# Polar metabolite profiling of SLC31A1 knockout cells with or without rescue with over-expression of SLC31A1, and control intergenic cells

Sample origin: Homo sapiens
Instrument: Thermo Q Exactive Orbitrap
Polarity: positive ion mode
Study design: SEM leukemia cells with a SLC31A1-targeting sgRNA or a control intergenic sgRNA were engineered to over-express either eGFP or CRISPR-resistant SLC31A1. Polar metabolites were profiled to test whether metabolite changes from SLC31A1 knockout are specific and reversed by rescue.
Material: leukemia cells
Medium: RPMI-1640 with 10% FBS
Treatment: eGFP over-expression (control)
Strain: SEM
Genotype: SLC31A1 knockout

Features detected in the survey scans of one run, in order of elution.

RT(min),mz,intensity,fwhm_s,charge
1.71,603.534,9.9e5,17,-
1.71,825.619,9.6e5,14,1
1.71,84.730,7.8e5,17,-
1.71,90.290,7.7e5,11,-
1.71,823.639,7.5e5,16,-
1.71,702.471,7.1e5,9,-
1.71,686.202,6.6e5,10,-
1.71,824.578,6.5e5,16,-
1.71,90.176,6.3e5,19,-
1.71,85.842,5.8e5,17,-
1.71,82.727,5.5e5,14,-
1.71,690.507,5.3e5,14,-
1.71,78.615,5.3e5,11,-
1.71,83.062,5.2e5,16,-
1.71,83.063,5.0e5,13,-
1.71,86.727,4.9e5,11,-
1.71,78.614,4.8e5,14,-
1.74,793.593,2.7e6,21,-
1.74,751.544,2.7e6,22,-
1.74,818.605,2.6e6,21,1
1.74,546.400,2.6e6,16,1
1.74,863.631,2.5e6,21,-
1.74,81.393,2.5e6,22,-
1.74,776.581,2.3e6,13,1
1.74,740.522,2.2e6,22,1
1.74,797.588,2.2e6,21,-
1.74,690.540,2.1e6,21,1
1.74,87.622,2.0e6,30,-
1.74,692.557,1.9e6,22,1
1.74,87.735,1.9e6,22,-
1.74,87.509,1.9e6,22,-
1.74,84.283,1.7e6,22,-
1.74,81.506,1.6e6,22,-
1.74,538.519,1.6e6,25,1
1.74,406.243,1.6e6,14,-
1.74,811.668,1.5e6,25,-
1.74,634.408,1.5e6,17,-
1.74,692.522,1.5e6,16,1
1.74,648.423,1.3e6,16,-
1.74,86.952,1.3e6,21,-
1.74,728.522,1.3e6,17,1
1.74,399.250,1.3e6,14,-
1.74,780.589,1.3e6,24,-
1.74,594.377,1.2e6,22,-
1.74,785.652,1.2e6,22,-
1.74,742.574,1.2e6,22,1
1.74,842.661,1.2e6,24,-
1.74,87.733,1.1e6,27,-
1.74,662.439,1.1e6,17,-
1.74,81.504,1.1e6,22,-
1.74,82.951,1.0e6,21,-
1.74,777.558,1.0e6,24,-
1.74,821.588,1.0e6,19,-
1.74,78.504,9.8e5,19,-
1.74,702.539,9.8e5,19,-
1.74,81.618,9.2e5,17,-
1.74,89.952,8.7e5,17,-
1.74,841.650,8.7e5,24,-
1.74,86.950,8.4e5,21,-
1.74,418.243,7.9e5,8,-
1.74,888.647,7.4e5,17,-
1.74,92.507,7.4e5,17,-
1.74,410.254,6.9e5,14,-
1.74,713.531,6.7e5,13,-
1.74,87.174,6.6e5,19,-
1.74,82.950,6.5e5,19,-
1.74,92.957,5.7e5,8,-
1.74,90.401,5.5e5,9,-
1.74,87.061,5.3e5,16,-
1.74,87.845,5.2e5,16,-
1.74,262.143,5.0e5,6,-
1.74,82.726,4.9e5,16,-
1.74,86.065,4.8e5,16,-
1.74,82.955,4.7e5,8,-
1.76,78.174,2.7e6,22,-
1.76,622.407,2.4e6,16,1
1.76,689.558,2.1e6,19,-
1.76,742.537,1.9e6,24,1
1.76,717.591,1.9e6,24,-
1.76,78.173,1.8e6,21,-
1.76,726.540,1.5e6,13,-
1.76,458.347,1.4e6,11,-
1.76,729.591,1.3e6,24,-
1.76,636.423,1.3e6,22,-
1.76,771.608,1.3e6,22,-
1.76,90.064,1.1e6,17,-
1.76,78.286,1.1e6,21,-
1.76,580.361,1.0e6,17,-
1.76,84.395,9.4e5,19,-
1.76,717.526,9.1e5,19,-
1.76,761.517,9.1e5,21,-
1.76,704.488,8.7e5,14,-
1.76,78.502,6.8e5,17,-
1.76,763.534,6.6e5,19,-
1.76,799.638,6.5e5,11,-
1.76,890.660,5.7e5,17,-
1.76,277.179,5.7e5,16,-
1.76,87.846,5.6e5,17,-
1.76,383.258,5.5e5,11,-
1.79,269.138,1.7e6,19,-
